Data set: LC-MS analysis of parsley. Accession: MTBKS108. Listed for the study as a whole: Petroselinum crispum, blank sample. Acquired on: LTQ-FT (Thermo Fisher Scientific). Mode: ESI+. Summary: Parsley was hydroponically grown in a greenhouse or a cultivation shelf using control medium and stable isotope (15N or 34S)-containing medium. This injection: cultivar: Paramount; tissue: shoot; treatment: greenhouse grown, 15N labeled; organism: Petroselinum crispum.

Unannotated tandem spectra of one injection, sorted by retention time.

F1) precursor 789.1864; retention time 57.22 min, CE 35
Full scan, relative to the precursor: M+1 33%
771.9188, int 0.49
754.1949, int 0.92
728.1265, int 0.79
686.1619, int 0.28
626.0771, int 0.25
608.1110, int 0.31
607.1652, int 0.23
542.0093, int 0.23
541.0347, int 0.17
426.0868, int 0.19
424.8434, int 0.15
396.1260, int 1.00
395.0646, int 0.96
376.8879, int 0.15

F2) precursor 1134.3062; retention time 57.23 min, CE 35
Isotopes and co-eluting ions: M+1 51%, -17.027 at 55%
1078.7590, int 0.68
1067.1619, int 0.50
1054.0918, int 1.00
633.1736, int 0.49
601.3274, int 0.40
600.1392, int 0.60
475.2884, int 0.14
449.2916, int 0.14

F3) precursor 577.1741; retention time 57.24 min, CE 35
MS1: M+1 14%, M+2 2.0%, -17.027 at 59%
559.8779, int 0.06
559.2645, int 0.27
558.2149, int 0.32
542.0929, int 0.05
541.1876, int 0.07
495.1864, int 0.08
396.1882, int 0.54
395.1494, int 1.00
394.4196, int 0.16
379.2631, int 0.04
358.9218, int 0.03
328.8707, int 0.05
301.2253, int 0.03
256.0674, int 0.03

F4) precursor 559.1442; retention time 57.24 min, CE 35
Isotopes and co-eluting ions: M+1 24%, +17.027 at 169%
543.1974, int 0.78
542.0104, int 0.87
541.3795, int 0.89
532.1161, int 0.24
511.3821, int 0.31
491.4313, int 0.37
469.4379, int 0.42
455.8539, int 0.26
413.3167, int 0.40
396.2678, int 0.51
395.0148, int 0.35
313.0031, int 0.34
273.0381, int 0.29
213.0786, int 1.00

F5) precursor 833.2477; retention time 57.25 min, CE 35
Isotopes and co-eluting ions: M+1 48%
815.1574, int 0.02
585.2947, int 0.05
519.1201, int 1.00
501.0519, int 0.01
475.0558, int 0.03
433.1890, int 0.08
313.1753, int 0.01
271.0617, int 0.65

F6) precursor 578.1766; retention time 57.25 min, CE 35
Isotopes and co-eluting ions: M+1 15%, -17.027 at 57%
560.3828, int 0.12
558.9423, int 0.04
556.2158, int 0.04
553.1780, int 0.04
496.1273, int 1.00
487.0988, int 0.22
480.4492, int 0.03
433.0982, int 0.03
414.0905, int 0.52
405.0684, int 0.11
397.0566, int 0.28
396.1174, int 0.22
395.0535, int 0.49
255.1188, int 0.02

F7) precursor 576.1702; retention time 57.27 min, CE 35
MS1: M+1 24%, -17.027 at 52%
559.5399, int 0.24
558.6987, int 0.16
558.0449, int 0.08
549.8630, int 0.07
509.1495, int 0.04
495.1992, int 0.04
472.5075, int 0.05
396.0557, int 1.00
394.9528, int 0.84
377.0196, int 0.05
359.3420, int 0.05
301.1535, int 0.05
254.9376, int 0.05
231.1376, int 0.04

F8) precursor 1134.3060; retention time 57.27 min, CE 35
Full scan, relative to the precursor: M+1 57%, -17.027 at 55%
1089.6703, int 0.42
1072.3105, int 0.79
1012.9043, int 1.00
579.2469, int 0.33
571.3575, int 0.63
435.4898, int 0.54

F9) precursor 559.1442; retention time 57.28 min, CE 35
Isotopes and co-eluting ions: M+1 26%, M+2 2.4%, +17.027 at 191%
551.3292, int 0.67
545.1852, int 0.46
543.3672, int 0.77
542.4643, int 0.56
541.3578, int 1.00
525.0958, int 0.39
510.4804, int 0.47
479.1485, int 0.87
475.3212, int 0.76
404.0746, int 0.34
381.3503, int 0.31
377.2090, int 0.33
341.1315, int 0.42
213.0431, int 0.36

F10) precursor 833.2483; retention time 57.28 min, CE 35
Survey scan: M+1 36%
815.1508, int 0.01
585.2302, int 0.05
567.2816, int 0.01
519.0750, int 1.00
501.1998, int 0.01
475.1349, int 0.03
433.1010, int 0.09
313.1891, int 0.01
271.0931, int 0.63

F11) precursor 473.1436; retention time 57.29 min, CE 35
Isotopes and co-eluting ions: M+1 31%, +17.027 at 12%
455.3224, int 1.00
454.3129, int 0.22
429.1385, int 0.16
427.0791, int 0.19
419.1910, int 0.62
385.1967, int 0.10
352.3813, int 0.09
335.3335, int 0.14
329.1949, int 0.11
327.2616, int 0.11
305.2521, int 0.10
273.0550, int 0.18
271.3384, int 0.13
241.1677, int 0.14

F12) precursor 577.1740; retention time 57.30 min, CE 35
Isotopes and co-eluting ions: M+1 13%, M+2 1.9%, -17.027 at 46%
559.3766, int 0.68
548.5008, int 0.07
533.2451, int 0.06
411.2255, int 0.11
403.2406, int 0.07
396.0183, int 0.48
395.1641, int 1.00
385.3779, int 0.09
378.1025, int 0.10
371.1258, int 0.07
317.2733, int 0.07
273.1576, int 0.10
270.3188, int 0.11
256.0451, int 0.13

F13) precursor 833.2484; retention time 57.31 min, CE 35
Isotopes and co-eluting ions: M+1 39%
815.1193, int 0.02
585.2600, int 0.05
567.1351, int 0.01
561.0486, int 0.01
519.0670, int 1.00
475.1780, int 0.03
433.1061, int 0.09
313.2032, int 0.02
271.0820, int 0.66

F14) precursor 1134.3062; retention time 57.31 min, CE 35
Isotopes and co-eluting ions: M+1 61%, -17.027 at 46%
1103.6107, int 0.66
972.8368, int 0.89
952.9393, int 0.31
741.5723, int 0.34
677.5047, int 1.00
629.4766, int 0.38
519.0701, int 0.47

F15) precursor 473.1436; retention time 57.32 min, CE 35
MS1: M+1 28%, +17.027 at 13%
456.8436, int 0.12
455.0626, int 1.00
446.5386, int 0.09
429.4702, int 0.09
413.2636, int 0.07
411.1314, int 0.12
405.4819, int 0.19
394.4062, int 0.26
382.2463, int 0.07
358.2161, int 0.12
319.3222, int 0.07
313.1865, int 0.14
281.0105, int 0.15
255.3062, int 0.14

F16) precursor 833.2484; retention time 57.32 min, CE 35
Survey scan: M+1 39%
816.1263, int 0.03
748.0953, int 0.02
586.0874, int 0.08
585.1339, int 0.04
568.2808, int 0.02
520.1022, int 1.00
519.0944, int 0.64
476.2940, int 0.02
434.2325, int 0.05
433.0696, int 0.06
314.1781, int 0.02
313.1203, int 0.02
272.1443, int 0.38
271.0651, int 0.67

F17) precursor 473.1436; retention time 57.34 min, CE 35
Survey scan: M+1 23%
455.1716, int 1.00
454.2721, int 0.33
446.4768, int 0.12
431.1154, int 0.12
429.1329, int 0.19
427.1671, int 0.17
411.4619, int 0.11
392.8945, int 0.14
388.4060, int 0.18
372.8495, int 0.27
369.3164, int 0.14
297.0366, int 0.11
235.0006, int 0.11
193.2141, int 0.10

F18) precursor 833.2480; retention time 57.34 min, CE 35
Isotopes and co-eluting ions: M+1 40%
816.1243, int 0.04
586.2830, int 0.08
585.3785, int 0.03
568.2989, int 0.02
520.1594, int 1.00
519.1102, int 0.66
502.1763, int 0.02
476.1776, int 0.03
475.1849, int 0.03
434.1902, int 0.07
433.1132, int 0.08
314.2104, int 0.02
272.1667, int 0.41
271.0787, int 0.65

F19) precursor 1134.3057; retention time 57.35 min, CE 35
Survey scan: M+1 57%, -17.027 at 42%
1117.5454, int 0.27
1103.5156, int 0.73
1091.9795, int 0.53
1091.0884, int 1.00
1022.6910, int 0.65
973.6078, int 0.95
856.1293, int 0.62

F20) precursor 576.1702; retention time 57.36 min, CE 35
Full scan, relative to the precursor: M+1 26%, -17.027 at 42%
569.1797, int 0.10
560.5642, int 0.17
559.4531, int 0.16
543.5078, int 0.06
496.1647, int 1.00
487.0975, int 0.24
474.2094, int 0.15
465.2706, int 0.08
414.1135, int 0.42
405.0811, int 0.14
396.9905, int 0.51
396.1439, int 0.26
395.1026, int 0.47
301.9543, int 0.08

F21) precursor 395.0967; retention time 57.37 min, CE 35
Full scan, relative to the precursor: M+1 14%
377.1078, int 0.13
291.1443, int 0.12
231.0689, int 0.04
213.0313, int 0.01
164.9092, int 0.04
147.0096, int 1.00
126.9878, int 0.03
118.9587, int 0.05

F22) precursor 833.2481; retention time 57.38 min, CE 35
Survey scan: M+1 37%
816.1876, int 0.04
748.1454, int 0.02
586.3494, int 0.07
585.3893, int 0.03
568.2847, int 0.02
520.0875, int 1.00
519.0927, int 0.59
476.3713, int 0.02
475.1948, int 0.01
434.1061, int 0.08
433.0089, int 0.07
313.0288, int 0.01
272.0260, int 0.35
271.0944, int 0.67

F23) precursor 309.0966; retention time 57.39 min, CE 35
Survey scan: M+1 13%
291.0581, int 0.27
281.1794, int 0.02
273.0264, int 0.03
263.0946, int 0.02
213.0668, int 0.04
203.0853, int 0.01
174.9761, int 0.01
164.9871, int 0.08
147.0154, int 1.00
136.9390, int 0.01
119.0380, int 0.02
96.9205, int 0.01

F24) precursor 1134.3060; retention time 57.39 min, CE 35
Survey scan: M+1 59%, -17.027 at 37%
1116.6919, int 0.35
1006.4811, int 0.63
983.2261, int 0.37
972.8295, int 1.00
972.0286, int 0.41
843.3931, int 0.59
824.2520, int 0.71
773.2180, int 0.37
738.3055, int 0.39
576.8680, int 0.74
575.3912, int 0.76
446.5432, int 0.48
426.3468, int 0.48
411.3199, int 0.54

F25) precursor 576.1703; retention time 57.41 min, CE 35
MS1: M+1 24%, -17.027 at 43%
558.6776, int 0.03
557.8896, int 0.08
541.1660, int 0.01
394.9943, int 1.00
358.9929, int 0.03
273.0678, int 0.01
255.1276, int 0.03
165.0653, int 0.02

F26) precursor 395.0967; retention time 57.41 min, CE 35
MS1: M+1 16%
377.0674, int 0.11
291.0604, int 0.13
230.9732, int 0.04
213.0926, int 0.01
165.0751, int 0.05
146.9617, int 1.00
127.0006, int 0.03
118.9773, int 0.04

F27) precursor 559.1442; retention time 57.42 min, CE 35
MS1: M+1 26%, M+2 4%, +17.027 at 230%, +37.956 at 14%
541.2593, int 1.00
540.1763, int 0.16
531.0642, int 0.20
529.4208, int 0.13
514.3585, int 0.14
500.4240, int 0.12
467.0443, int 0.11
443.4066, int 0.12
433.2689, int 0.43
424.2720, int 0.20
394.7145, int 0.14
287.1443, int 0.23
247.1422, int 0.19
184.0108, int 0.11

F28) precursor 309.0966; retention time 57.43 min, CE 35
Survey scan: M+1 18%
300.2891, int 0.01
291.1727, int 0.21
290.1957, int 0.01
281.2115, int 0.01
263.1769, int 0.01
255.0096, int 0.01
251.1309, int 0.02
249.1479, int 0.01
213.0210, int 0.05
202.9996, int 0.02
165.1102, int 0.06
147.0240, int 1.00
126.9482, int 0.01

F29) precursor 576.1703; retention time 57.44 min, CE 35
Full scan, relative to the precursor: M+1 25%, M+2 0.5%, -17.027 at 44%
558.7471, int 0.07
557.9402, int 0.08
541.1633, int 0.01
465.1217, int 0.02
395.0553, int 1.00
377.2365, int 0.01
358.9193, int 0.05
255.1263, int 0.05
164.9763, int 0.02

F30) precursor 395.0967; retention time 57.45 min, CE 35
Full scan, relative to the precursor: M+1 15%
377.2077, int 0.13
291.1226, int 0.12
231.0341, int 0.04
212.9993, int 0.01
164.9250, int 0.04
146.9871, int 1.00
126.9546, int 0.03
119.0000, int 0.04

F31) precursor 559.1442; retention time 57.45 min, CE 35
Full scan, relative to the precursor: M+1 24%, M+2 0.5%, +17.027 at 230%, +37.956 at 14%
541.1066, int 1.00
530.9170, int 0.32
527.0395, int 0.10
469.1748, int 0.07
433.2905, int 0.10
407.2291, int 0.09
394.8931, int 0.53
389.1550, int 0.08
288.2430, int 0.09
287.2112, int 0.11
273.1935, int 0.08
259.0967, int 0.13
231.2388, int 0.12
230.2724, int 0.11

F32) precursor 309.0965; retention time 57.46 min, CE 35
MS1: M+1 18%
300.2820, int 0.01
292.2344, int 0.01
291.1687, int 0.20
290.2292, int 0.02
273.1437, int 0.02
263.0237, int 0.03
251.0341, int 0.02
249.1908, int 0.01
227.1953, int 0.01
213.1612, int 0.04
203.1598, int 0.02
175.0029, int 0.02
165.0112, int 0.06
147.0061, int 1.00

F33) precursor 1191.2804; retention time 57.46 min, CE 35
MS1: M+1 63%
1173.0198, int 0.07
1105.4924, int 0.06
1027.0425, int 1.00
1008.8419, int 0.08
942.9240, int 0.17
845.1127, int 0.28
826.9793, int 0.07
779.0509, int 0.37
761.1548, int 0.08
743.2988, int 0.06
683.2372, int 0.06
597.0387, int 0.05
579.0723, int 0.12
519.1411, int 0.90

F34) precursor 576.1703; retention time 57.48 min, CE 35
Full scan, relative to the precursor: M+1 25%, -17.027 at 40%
559.0646, int 0.01
558.2969, int 0.08
557.4264, int 0.05
541.1883, int 0.02
465.0709, int 0.03
447.0320, int 0.02
395.1490, int 1.00
394.4496, int 0.19
358.9030, int 0.03
273.0376, int 0.01
255.1365, int 0.03
164.8832, int 0.02

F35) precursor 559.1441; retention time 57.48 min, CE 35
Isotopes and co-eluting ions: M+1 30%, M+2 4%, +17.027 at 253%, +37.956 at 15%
543.3987, int 0.09
541.1860, int 1.00
522.5798, int 0.10
515.3099, int 0.23
509.1862, int 0.08
501.4388, int 0.10
478.3974, int 0.11
455.1816, int 0.12
436.3315, int 0.13
432.8567, int 0.13
395.1837, int 0.28
344.2739, int 0.10
338.4203, int 0.10
311.1220, int 0.11

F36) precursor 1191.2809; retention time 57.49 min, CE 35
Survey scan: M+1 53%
1172.8738, int 0.17
1047.4529, int 0.05
1044.9961, int 0.05
1027.1284, int 1.00
1009.1322, int 0.26
990.8405, int 0.07
943.2047, int 0.21
942.5758, int 0.05
940.5396, int 0.08
845.0784, int 0.09
779.2017, int 0.33
761.1473, int 0.13
725.0634, int 0.06
519.1593, int 0.86

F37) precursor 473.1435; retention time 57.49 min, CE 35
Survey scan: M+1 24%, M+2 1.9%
456.4370, int 0.98
455.4872, int 0.83
446.5049, int 0.30
437.0519, int 0.44
407.1063, int 0.67
399.3344, int 0.55
395.1696, int 0.29
392.8172, int 0.32
373.3683, int 0.54
365.2515, int 0.28
324.2167, int 0.75
292.9894, int 0.45
267.2162, int 0.38
146.8172, int 1.00

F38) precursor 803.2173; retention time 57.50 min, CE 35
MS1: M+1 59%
785.1622, int 0.09
772.8849, int 0.13
517.1442, int 1.00
516.5107, int 0.11
487.1796, int 0.15
355.0104, int 0.42
337.1985, int 0.48
325.1843, int 0.13
305.1293, int 0.10
303.2421, int 0.24
302.0753, int 0.40
301.0777, int 0.67
287.0819, int 0.36
286.0762, int 0.08

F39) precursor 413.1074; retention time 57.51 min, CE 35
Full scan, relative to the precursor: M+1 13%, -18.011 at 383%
403.8454, int 0.06
395.3083, int 1.00
394.3485, int 0.53
385.3317, int 0.04
377.4124, int 0.14
371.3344, int 0.09
367.0542, int 0.07
353.2108, int 0.06
347.2247, int 0.04
341.2607, int 0.04
339.7968, int 0.05
309.1742, int 0.03
279.2012, int 0.05
194.9865, int 0.06

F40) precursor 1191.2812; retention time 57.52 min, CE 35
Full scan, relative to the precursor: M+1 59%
1172.6752, int 0.09
1034.1705, int 0.05
1027.3132, int 0.47
1026.7129, int 0.31
1009.1675, int 0.16
942.6470, int 0.07
797.4330, int 0.06
779.0383, int 0.42
761.1005, int 0.05
742.9783, int 0.05
597.0032, int 0.16
561.0041, int 0.06
519.1761, int 1.00
379.0407, int 0.06

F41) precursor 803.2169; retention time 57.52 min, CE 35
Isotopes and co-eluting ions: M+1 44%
785.3461, int 0.06
772.7017, int 0.06
641.3409, int 0.07
517.0526, int 1.00
487.1630, int 0.19
469.0856, int 0.11
355.1370, int 0.32
337.1415, int 0.40
325.2004, int 0.14
305.2686, int 0.09
303.0041, int 0.14
302.0582, int 0.36
301.1172, int 0.52
287.2047, int 0.39

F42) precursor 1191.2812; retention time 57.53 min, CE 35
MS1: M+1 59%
1174.0402, int 0.08
1162.3673, int 0.13
1147.5845, int 0.12
1028.2137, int 0.87
1027.4641, int 0.24
1010.0300, int 0.28
992.2142, int 0.08
880.5690, int 0.08
845.3163, int 0.08
780.3312, int 0.17
778.7692, int 0.24
615.8718, int 0.07
520.1650, int 0.54
519.0949, int 1.00

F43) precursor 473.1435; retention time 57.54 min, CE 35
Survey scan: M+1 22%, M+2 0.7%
456.5300, int 1.00
455.6967, int 0.92
447.0603, int 0.12
443.1465, int 0.25
439.1534, int 0.48
429.5011, int 0.21
428.3327, int 0.13
336.9405, int 0.16
327.9907, int 0.18
314.3060, int 0.14
311.2379, int 0.12
249.1978, int 0.20
248.1373, int 0.11
146.8651, int 0.13

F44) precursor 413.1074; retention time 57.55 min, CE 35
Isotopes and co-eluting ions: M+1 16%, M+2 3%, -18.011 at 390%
404.4025, int 0.05
396.2182, int 0.08
395.3740, int 1.00
377.1714, int 0.05
371.3318, int 0.17
367.3171, int 0.07
354.4382, int 0.06
353.4159, int 0.04
339.2465, int 0.04
325.1349, int 0.04
301.0736, int 0.16
286.1631, int 0.10
265.1110, int 0.05
261.2251, int 0.04

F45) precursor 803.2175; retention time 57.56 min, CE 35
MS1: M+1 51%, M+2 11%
785.3528, int 0.05
784.4605, int 0.06
773.0648, int 0.06
517.0721, int 1.00
487.0054, int 0.19
355.0294, int 0.34
337.1921, int 0.32
325.2099, int 0.15
305.1169, int 0.13
303.1338, int 0.08
302.0925, int 0.37
301.0915, int 0.42
287.0752, int 0.36
286.1641, int 0.05

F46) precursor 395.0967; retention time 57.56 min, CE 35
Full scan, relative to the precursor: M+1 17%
378.1128, int 0.20
377.1776, int 0.06
292.0752, int 0.16
291.0450, int 0.06
232.0900, int 0.02
230.9864, int 0.03
212.9849, int 0.01
166.0731, int 0.02
165.0356, int 0.05
147.9659, int 0.66
146.9614, int 1.00
127.0159, int 0.03
120.0293, int 0.03
118.9505, int 0.06

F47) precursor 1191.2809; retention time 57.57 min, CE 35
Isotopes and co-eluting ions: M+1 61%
1173.7559, int 0.21
1028.1287, int 0.96
1010.7891, int 0.10
1010.0403, int 0.27
944.1659, int 0.19
942.2161, int 0.09
780.1989, int 0.37
779.0803, int 0.13
761.0968, int 0.15
685.3178, int 0.15
647.7024, int 0.10
597.0161, int 0.24
520.1345, int 0.32
519.1448, int 1.00

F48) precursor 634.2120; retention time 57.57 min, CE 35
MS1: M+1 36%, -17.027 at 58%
616.9915, int 0.19
616.1786, int 1.00
598.3732, int 0.27
590.3470, int 0.24
578.4911, int 0.08
574.3017, int 0.11
572.3610, int 0.15
570.3039, int 0.07
542.0385, int 0.09
452.9023, int 0.71
346.1403, int 0.10
341.0892, int 0.08
330.2014, int 0.07
291.0825, int 0.10

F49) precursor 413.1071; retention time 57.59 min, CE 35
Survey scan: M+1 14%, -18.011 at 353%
395.3073, int 1.00
394.3847, int 0.26
377.4359, int 0.10
372.3871, int 0.06
367.1254, int 0.08
354.4394, int 0.04
348.9573, int 0.09
345.8034, int 0.05
341.1253, int 0.04
322.3041, int 0.04
319.3268, int 0.03
311.2556, int 0.11
247.2895, int 0.06
221.7699, int 0.04

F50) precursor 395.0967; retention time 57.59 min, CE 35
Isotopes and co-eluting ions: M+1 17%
378.2539, int 0.17
377.3426, int 0.11
292.1393, int 0.13
291.0941, int 0.05
232.0663, int 0.02
231.0205, int 0.03
213.2217, int 0.01
166.0698, int 0.02
164.9711, int 0.03
147.9689, int 0.57
146.9865, int 1.00
126.9600, int 0.03
120.0962, int 0.03
118.9664, int 0.06

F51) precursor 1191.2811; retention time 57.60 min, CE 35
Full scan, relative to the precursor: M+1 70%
1028.1537, int 1.00
1027.3988, int 0.13
1010.1633, int 0.19
944.1936, int 0.19
846.2124, int 0.19
798.1445, int 0.23
780.0085, int 0.54
743.4167, int 0.11
598.2156, int 0.25
562.1934, int 0.10
544.3004, int 0.13
520.0001, int 0.66
519.1828, int 0.64
433.1867, int 0.13

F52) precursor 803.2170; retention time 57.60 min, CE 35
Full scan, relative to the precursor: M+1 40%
785.2468, int 0.14
518.2020, int 1.00
517.0571, int 0.62
488.0361, int 0.22
487.0140, int 0.17
356.1077, int 0.27
355.2172, int 0.38
338.2222, int 0.39
337.1780, int 0.44
306.2438, int 0.16
302.1450, int 0.13
301.0724, int 0.24
288.1416, int 0.25
287.1379, int 0.37

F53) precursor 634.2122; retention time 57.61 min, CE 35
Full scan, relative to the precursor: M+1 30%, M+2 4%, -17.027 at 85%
616.4245, int 1.00
615.5053, int 0.35
598.6976, int 0.15
590.4922, int 0.30
589.7620, int 0.16
572.1773, int 0.10
452.7155, int 1.00
419.3656, int 0.10
362.2532, int 0.15
301.1352, int 0.18
291.2968, int 0.09
271.3272, int 0.12
270.7167, int 0.11
267.1310, int 0.12

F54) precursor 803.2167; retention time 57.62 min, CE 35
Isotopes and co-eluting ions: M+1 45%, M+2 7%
773.6318, int 0.12
518.1723, int 1.00
516.9500, int 0.31
488.1495, int 0.12
487.1342, int 0.19
469.9332, int 0.11
356.1620, int 0.25
355.1890, int 0.21
338.1829, int 0.28
337.2883, int 0.27
325.1696, int 0.20
304.9748, int 0.09
288.0560, int 0.15
287.0966, int 0.34

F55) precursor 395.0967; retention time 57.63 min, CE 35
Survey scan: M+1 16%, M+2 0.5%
378.1735, int 0.22
377.1929, int 0.09
292.1953, int 0.15
291.1213, int 0.06
232.0155, int 0.04
230.9865, int 0.03
213.9418, int 0.02
166.1032, int 0.03
164.9069, int 0.05
148.0318, int 0.77
146.9328, int 1.00
127.0043, int 0.04
120.0393, int 0.03
118.9628, int 0.08

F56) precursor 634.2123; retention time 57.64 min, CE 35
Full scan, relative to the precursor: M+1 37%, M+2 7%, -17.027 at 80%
625.0401, int 0.09
617.1484, int 0.14
616.1302, int 1.00
609.5428, int 0.10
598.2233, int 0.08
590.3299, int 0.42
589.6270, int 0.06
532.3782, int 0.09
475.2405, int 0.07
452.9113, int 0.54
435.0687, int 0.16
421.9828, int 0.07
322.9038, int 0.08
305.0873, int 0.06

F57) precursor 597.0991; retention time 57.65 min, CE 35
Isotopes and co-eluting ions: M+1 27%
579.3275, int 0.24
578.1942, int 0.06
561.6257, int 0.05
560.7746, int 0.08
553.1814, int 0.94
515.9477, int 0.09
511.0236, int 0.10
507.2330, int 0.08
435.2303, int 0.09
433.0475, int 1.00
389.1573, int 0.24
378.6965, int 0.04
267.1201, int 0.05
223.0858, int 0.09

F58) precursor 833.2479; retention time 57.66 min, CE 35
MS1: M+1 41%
815.3492, int 0.02
814.6411, int 0.01
747.1841, int 0.02
585.1877, int 0.08
567.2770, int 0.01
520.1678, int 0.01
519.1357, int 1.00
501.0818, int 0.02
475.1915, int 0.03
433.1296, int 0.09
367.1848, int 0.01
349.1697, int 0.01
313.1444, int 0.02
271.0170, int 0.73

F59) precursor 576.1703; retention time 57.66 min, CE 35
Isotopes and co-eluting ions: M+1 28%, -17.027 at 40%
565.9562, int 0.07
559.4166, int 0.31
558.4222, int 0.16
533.2044, int 0.05
532.4013, int 0.06
491.2173, int 0.06
489.1815, int 0.08
444.9390, int 0.07
442.2355, int 0.05
396.1463, int 1.00
395.0190, int 0.65
369.4221, int 0.05
255.1769, int 0.05
177.8829, int 0.05

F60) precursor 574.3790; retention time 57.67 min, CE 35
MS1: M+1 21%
557.1092, int 1.00
556.0814, int 0.17
507.5833, int 0.08
492.9257, int 0.11
485.3174, int 0.08
409.3723, int 0.09
348.9583, int 0.08
322.9158, int 0.12
278.8701, int 0.14
264.9715, int 0.22
221.1455, int 0.10
177.1174, int 0.13
175.0777, int 0.07
173.1185, int 0.30
